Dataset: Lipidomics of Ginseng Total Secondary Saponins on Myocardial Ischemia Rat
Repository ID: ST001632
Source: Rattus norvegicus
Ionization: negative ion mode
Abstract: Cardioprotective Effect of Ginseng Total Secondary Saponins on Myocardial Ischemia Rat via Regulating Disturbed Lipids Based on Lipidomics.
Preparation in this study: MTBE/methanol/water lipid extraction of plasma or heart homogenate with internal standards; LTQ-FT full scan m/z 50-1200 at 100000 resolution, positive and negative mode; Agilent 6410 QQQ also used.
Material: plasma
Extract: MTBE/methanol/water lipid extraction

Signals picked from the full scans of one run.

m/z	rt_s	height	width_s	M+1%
582.378	544	6.5e3	5	-
568.092	544	6.0e3	5	89
568.086	544	4.5e3	5	86
569.220	544	4.4e3	5	-
568.055	544	4.4e3	7	-
569.263	544	4.2e3	4	80
569.256	544	4.1e3	6	-
568.633	544	4.1e3	7	95
568.120	544	4.0e3	6	114
568.678	544	3.7e3	8	-
567.971	544	3.7e3	6	-
568.779	544	3.5e3	8	69
567.953	544	3.3e3	6	-
568.018	544	3.2e3	5	-
569.160	544	3.1e3	6	127
568.750	544	2.8e3	6	84
568.664	545	7.3e3	5	56
568.116	545	5.7e3	8	81
568.726	545	5.6e3	6	-
568.082	545	5.6e3	5	69
568.739	545	5.5e3	6	52
568.106	545	5.5e3	5	95
568.124	545	5.3e3	5	86
568.689	545	5.2e3	7	-
568.033	545	5.1e3	4	101
567.847	545	5.0e3	5	116
567.915	545	4.9e3	4	-
568.699	545	4.9e3	4	-
1092.902	545	4.3e3	6	-
569.052	545	4.3e3	5	-
568.066	545	4.3e3	6	110
568.704	545	4.2e3	5	88
568.733	545	4.2e3	8	-
568.102	545	4.2e3	6	-
568.039	545	4.0e3	6	-
567.788	545	4.0e3	6	149
568.098	545	4.0e3	6	-
567.992	545	3.9e3	6	-
567.881	545	3.6e3	6	-
568.787	545	3.6e3	6	-
568.754	545	3.5e3	6	67
568.674	545	3.5e3	7	-
567.862	545	3.4e3	4	-
545.852	545	3.2e3	6	-
567.900	545	3.0e3	5	-
568.816	545	2.3e3	5	133
1081.698	546	1.2e4	6	-
837.591	546	1.1e4	59	-
545.873	546	1.0e4	5	37
569.252	546	6.3e3	4	-
568.079	546	5.6e3	6	68
568.001	546	5.2e3	9	-
568.591	546	5.1e3	7	46
567.826	546	5.0e3	6	117
568.110	546	4.8e3	8	110
568.140	546	4.7e3	6	-
568.094	546	4.2e3	6	-
568.050	546	4.1e3	5	-
568.805	546	4.0e3	6	77
568.046	546	3.8e3	7	-
569.244	546	3.4e3	5	-
568.009	546	3.2e3	5	-
568.709	546	3.2e3	6	-
567.496	546	2.9e3	7	-
724.507	547	1.3e4	8	-
612.389	547	7.6e3	9	-
568.882	548	2.9e3	7	-
610.043	551	9.6e3	10	110
480.303	551	7.8e3	7	-
610.681	551	5.3e3	15	-
610.725	551	5.3e3	14	-
610.175	552	1.2e4	6	114
611.414	552	1.1e4	17	-
610.217	552	1.0e4	15	130
610.626	552	8.7e3	10	69
610.136	552	8.5e3	12	84
610.161	552	8.1e3	13	163
610.702	552	7.7e3	10	-
610.824	552	7.6e3	10	-
609.996	552	7.3e3	7	-
609.922	552	6.9e3	9	-
611.174	552	6.7e3	11	-
610.758	552	6.1e3	11	93
610.694	552	5.8e3	14	113
610.785	552	5.1e3	13	-
610.107	553	1.0e4	9	104
610.156	553	7.9e3	14	166
610.719	553	7.8e3	10	116
610.036	553	7.7e3	8	-
610.747	553	7.2e3	7	78
610.085	553	6.8e3	13	117
609.984	553	6.6e3	10	-
610.141	553	6.5e3	12	107
610.707	553	6.2e3	13	-
610.732	553	6.2e3	8	-
610.657	553	6.1e3	9	-
609.879	553	4.6e3	9	-
610.080	553	8.8e3	6	87
610.651	553	8.6e3	8	-
610.098	553	7.3e3	10	102
610.116	553	6.8e3	11	115
610.127	553	6.7e3	15	113
610.130	553	6.6e3	12	109
610.687	553	6.5e3	12	92
610.090	553	6.2e3	13	-
610.774	553	5.9e3	11	69
611.223	553	4.9e3	12	-
610.797	553	4.8e3	11	-
654.399	554	1.4e4	10	-
610.109	554	1.1e4	6	67
610.145	554	1.1e4	8	143
611.268	554	9.8e3	9	-
610.662	554	9.0e3	9	-
610.738	554	7.9e3	10	81
610.074	554	7.6e3	10	-
610.051	554	7.5e3	8	-
609.971	554	7.2e3	7	-
609.951	554	7.0e3	11	-
610.057	554	6.6e3	6	-
610.003	554	6.4e3	10	-
1175.800	555	8.9e3	7	-
610.714	555	7.0e3	8	96
610.011	555	6.9e3	8	-
610.029	555	6.6e3	12	-
609.834	555	6.2e3	9	132
609.933	555	5.9e3	11	-
610.960	555	5.4e3	7	163
610.867	555	5.2e3	8	-
610.099	555	5.1e3	11	-
609.989	555	4.9e3	7	-
611.336	556	1.2e4	13	-
1175.640	556	9.5e3	8	-
611.489	556	9.2e3	6	-
610.149	556	9.0e3	7	171
610.121	556	8.3e3	11	-
611.259	556	5.0e3	6	-
610.178	557	7.9e3	13	82
610.639	557	6.4e3	9	79
610.667	558	6.6e3	12	-
611.008	558	3.1e3	8	-
649.384	559	8.6e3	12	-
611.228	560	4.7e3	7	-
610.973	560	4.3e3	8	-
662.335	561	8.9e3	11	-
610.064	561	3.3e3	4	-
610.933	561	3.2e3	6	-
609.794	561	2.0e3	6	-
602.341	562	1.3e4	16	33
551.355	562	4.5e3	5	-
610.036	562	3.0e3	6	-
610.939	562	2.8e3	6	119
610.694	562	2.8e3	6	-
611.087	562	2.6e3	5	-
611.014	562	2.4e3	6	-
610.984	562	2.2e3	6	-
694.334	563	1.4e4	11	-
695.351	563	1.3e4	10	-
724.354	563	8.0e3	6	-
609.780	563	1.9e3	5	-
609.630	563	1.7e3	5	-
808.319	564	3.8e3	4	-
610.882	564	2.3e3	5	-
601.348	565	1.2e4	11	-
668.332	565	9.7e3	10	-
1147.756	567	5.9e3	5	54
622.371	567	3.3e3	5	-
763.339	567	2.7e3	5	-
552.368	568	1.2e4	5	-
582.367	568	2.0e3	5	-
473.284	569	8.5e3	7	-
636.350	569	5.4e3	16	-
620.393	571	6.0e3	7	55
464.315	575	9.3e3	7	-
864.614	575	9.1e3	4	44
599.368	576	4.4e3	9	-
583.373	576	2.8e3	10	-
572.350	576	2.4e3	4	-
966.664	576	1.7e3	4	-
580.399	577	2.5e3	5	-
906.625	578	2.2e3	4	-
568.354	579	2.8e3	24	-
641.379	580	6.7e3	5	-
614.359	580	3.3e3	8	-
844.949	580	8.6e2	8	-
631.473	581	1.4e4	5	38
760.419	581	4.7e3	5	-
629.456	582	1.2e4	4	42
569.357	582	1.1e3	10	-
627.409	583	4.3e3	22	-
966.663	586	3.3e3	5	39
610.420	586	3.2e3	8	-
600.391	587	2.1e3	10	-
844.609	588	7.2e3	7	-
540.332	588	6.2e3	51	32
838.595	588	4.2e3	11	-
836.567	588	1.6e3	23	-
730.372	589	7.0e3	5	-
606.415	589	3.0e3	5	-
610.320	589	8.6e2	8	-
609.490	590	3.3e3	4	-
